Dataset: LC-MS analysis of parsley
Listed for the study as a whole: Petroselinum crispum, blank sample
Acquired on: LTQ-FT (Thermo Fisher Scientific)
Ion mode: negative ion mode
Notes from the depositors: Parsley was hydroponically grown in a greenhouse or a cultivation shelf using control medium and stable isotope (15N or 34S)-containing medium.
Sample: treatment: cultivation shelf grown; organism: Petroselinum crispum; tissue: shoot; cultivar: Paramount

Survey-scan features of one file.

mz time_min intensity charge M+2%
485.2158 38.29 2.8e4 - -
947.4347 38.29 2.6e4 1 -
1135.3761 38.29 2.5e4 1 -
469.1352 38.29 2.5e4 1 -
937.4502 38.32 7.9e4 1 13
483.2085 38.32 6.8e4 1 -
221.0490 38.32 6.3e4 1 -
745.3318 38.35 8.9e4 1 11
335.1347 38.35 6.8e4 1 -
663.2506 38.35 2.6e4 1 -
305.1065 38.38 8.1e4 - -
685.2745 38.38 4.6e4 1 -
527.1628 38.38 4.5e4 1 -
477.1615 38.38 4.1e4 1 -
827.1884 38.38 2.4e4 - -
565.2504 38.40 5.7e4 1 -
791.3349 38.40 2.8e4 1 -
691.3004 38.40 2.2e4 1 -
221.0490 38.43 6.2e4 - -
693.3156 38.43 3.2e4 1 -
633.2226 38.43 2.6e4 1 -
549.1651 38.45 5.5e4 1 -
719.2799 38.45 3.5e4 - -
713.3025 38.45 3.2e4 - -
493.1563 38.45 3.0e4 - -
495.1144 38.45 2.3e4 - -
655.2243 38.48 4.9e4 1 -
609.2586 38.48 2.7e4 1 -
715.3182 38.50 4.9e4 1 10
487.0183 38.50 3.5e4 1 97
659.2920 38.53 8.8e4 1 8
221.0490 38.53 6.8e4 - -
379.1610 38.53 2.5e4 - -
1127.3269 38.56 2.5e4 1 -
1021.2660 38.58 5.8e4 1 16
739.3028 38.58 4.7e4 1 -
563.1617 38.58 3.2e4 1 -
845.2146 38.61 2.6e4 1 -
633.2436 38.64 5.9e4 1 -
411.1871 38.66 9.0e4 1 -
460.1283 38.66 2.1e4 - -
499.2033 38.69 1.1e5 1 -
355.1034 38.69 4.2e4 1 -
919.4037 38.69 2.8e4 1 -
909.4190 38.71 4.8e4 1 -
690.9690 38.71 2.4e4 - -
607.2431 38.73 1.1e5 1 5
614.1959 38.73 2.6e4 - -
552.7791 38.73 2.4e4 - -
603.2330 38.73 2.2e4 - -
885.3969 38.76 4.0e4 1 -
519.2084 38.78 4.1e4 - -
690.9583 38.78 2.4e4 - -
555.2295 38.78 2.3e4 - -
552.7707 38.78 2.1e4 - -
691.3002 38.83 1.2e5 1 9
889.3922 38.83 6.5e4 1 36
687.2898 38.83 2.7e4 1 -
614.1764 38.83 2.6e4 - -
448.1826 38.85 1.1e5 1 -
917.3299 38.85 8.3e4 1 13
959.4343 38.85 6.3e4 1 -
385.1867 38.85 5.5e4 1 -
817.3864 38.85 4.8e4 1 14
769.1986 38.85 3.6e4 1 -
823.3609 38.85 2.7e4 1 -
690.9466 38.85 2.6e4 - -
813.3764 38.87 5.5e4 1 -
421.1635 38.87 5.5e4 1 36
487.1457 38.87 4.2e4 1 -
913.3194 38.87 3.3e4 1 -
969.4200 38.87 2.8e4 1 -
437.1665 38.87 2.4e4 - -
1029.3682 38.87 2.3e4 1 -
461.2029 38.89 6.1e4 1 -
507.2005 38.89 3.4e4 1 -
869.3663 38.89 2.5e4 1 -
690.9756 38.89 2.4e4 - -
884.3562 38.92 2.6e4 1 -
444.1724 38.92 2.5e4 - -
1157.3592 38.95 7.5e4 1 21
703.3027 38.95 6.6e4 1 9
1193.3805 38.95 4.5e4 1 17
433.2080 39.00 1.2e5 1 -
783.3292 39.00 3.3e4 1 -
614.2114 39.00 2.6e4 - -
690.9877 39.00 2.2e4 - -
353.1816 39.03 5.6e4 1 -
811.1937 39.03 4.2e4 1 -
1017.2739 39.03 3.2e4 1 17
449.1666 39.03 2.8e4 - -
649.2347 39.05 3.1e4 - -
857.1997 39.05 2.3e4 1 -
523.2035 39.11 9.1e4 1 -
391.1609 39.11 6.8e4 - -
607.2609 39.11 2.8e4 1 -
995.4555 39.11 2.8e4 1 -
537.2188 39.11 2.3e4 1 -
667.2818 39.14 2.7e4 - -
819.3501 39.20 6.2e4 1 -
541.2501 39.20 5.4e4 1 -
277.1293 39.20 2.3e4 - -
643.2453 39.23 5.7e4 1 -
681.1671 39.23 4.3e4 1 -
655.2453 39.26 2.8e4 1 -
1047.2849 39.26 2.6e4 1 -
517.1385 39.29 7.9e4 1 -
379.1974 39.29 6.9e4 1 -
401.0725 39.29 2.7e4 1 -
629.2084 39.32 2.2e4 1 -
503.1771 39.38 9.7e4 1 -
695.2187 39.43 1.0e5 1 8
529.1199 39.43 5.1e4 1 -
337.1504 39.43 4.4e4 1 -
614.1827 39.45 2.3e4 - -
381.1765 39.48 7.2e4 - -
779.2764 39.51 4.1e4 1 -
499.2398 39.53 7.5e4 1 -
417.1403 39.56 2.6e4 - -
511.2280 39.56 2.2e4 - -
593.2086 39.58 2.7e4 - -
629.2449 39.61 1.1e5 1 -
753.2824 39.61 4.5e4 1 -
891.4072 39.61 2.7e4 1 -
444.1723 39.61 2.6e4 - -
463.2187 39.63 1.0e5 1 -
879.4075 39.63 6.0e4 1 14
835.3243 39.63 5.0e4 1 -
503.1407 39.63 4.1e4 1 -
526.2144 39.63 2.8e4 - -
1107.3421 39.63 2.7e4 1 28
690.9465 39.63 2.2e4 - -
535.2033 39.66 3.8e4 1 -
647.2189 39.66 3.3e4 1 -
767.2616 39.68 6.4e4 1 -
849.3038 39.68 5.1e4 1 14
961.4497 39.68 5.0e4 1 16
525.2191 39.68 3.3e4 1 -
843.3873 39.71 2.3e4 1 -
553.1927 39.73 1.2e5 1 -
341.0877 39.73 6.1e4 1 -
385.0776 39.76 5.0e4 1 -
371.0983 39.76 3.6e4 1 -
397.1866 39.76 3.4e4 1 -
757.1833 39.76 2.6e4 1 -
379.1610 39.81 5.9e4 1 -
883.3083 39.81 4.5e4 1 13
649.2346 39.81 3.3e4 1 -
869.3297 39.81 3.2e4 1 -
751.2667 39.81 2.7e4 1 -
327.1085 39.81 2.7e4 - -
995.4555 39.84 3.2e4 1 -
1041.3672 39.84 3.1e4 1 -
899.3767 39.84 2.3e4 1 -
863.4135 39.87 4.7e4 1 -
499.1458 39.87 4.5e4 1 -
909.3249 39.87 2.6e4 1 -
401.1453 39.87 2.2e4 - -
447.1508 39.89 1.1e5 1 -
450.1770 39.92 3.2e4 - -
619.1666 39.95 2.9e4 1 -
1001.4086 39.95 2.3e4 1 -
565.1775 39.98 4.9e4 1 -
353.1816 39.98 4.2e4 - -
511.1669 39.98 3.3e4 1 -
589.1773 39.98 2.9e4 - -
869.3659 39.98 2.4e4 1 -
889.2622 40.00 2.5e4 1 -
487.0916 40.03 5.2e4 1 -
573.1827 40.03 3.1e4 - -
849.3040 40.03 2.8e4 1 -
747.2355 40.03 2.4e4 1 -
1007.3619 40.03 2.3e4 - -
597.2399 40.03 2.3e4 1 -
463.2186 40.06 7.9e4 1 -
865.3350 40.06 6.7e4 1 -
485.2242 40.06 3.5e4 - -
777.3190 40.06 3.3e4 1 -
469.1353 40.06 2.4e4 - -
825.3764 40.12 1.2e5 1 12
899.3562 40.12 3.7e4 1 -
737.2881 40.12 2.3e4 1 -
749.3602 40.15 1.0e5 1 7
375.1661 40.15 6.5e4 1 -
877.3712 40.15 5.4e4 1 -
823.3605 40.15 3.2e4 1 -
521.2241 40.15 2.2e4 1 -
723.3078 40.17 1.1e5 1 14
775.3028 40.17 8.5e4 1 -
801.3552 40.17 4.5e4 1 -
859.3246 40.17 3.7e4 1 -
437.2028 40.17 2.2e4 1 -
415.1610 40.23 8.4e4 1 -
859.4183 40.23 3.8e4 1 -
793.3135 40.23 2.4e4 1 -
413.1454 40.27 8.6e4 1 -
693.1673 40.27 4.3e4 1 -
827.2974 40.27 3.9e4 1 -
737.1575 40.27 2.6e4 1 -
369.1556 40.30 4.0e4 1 -
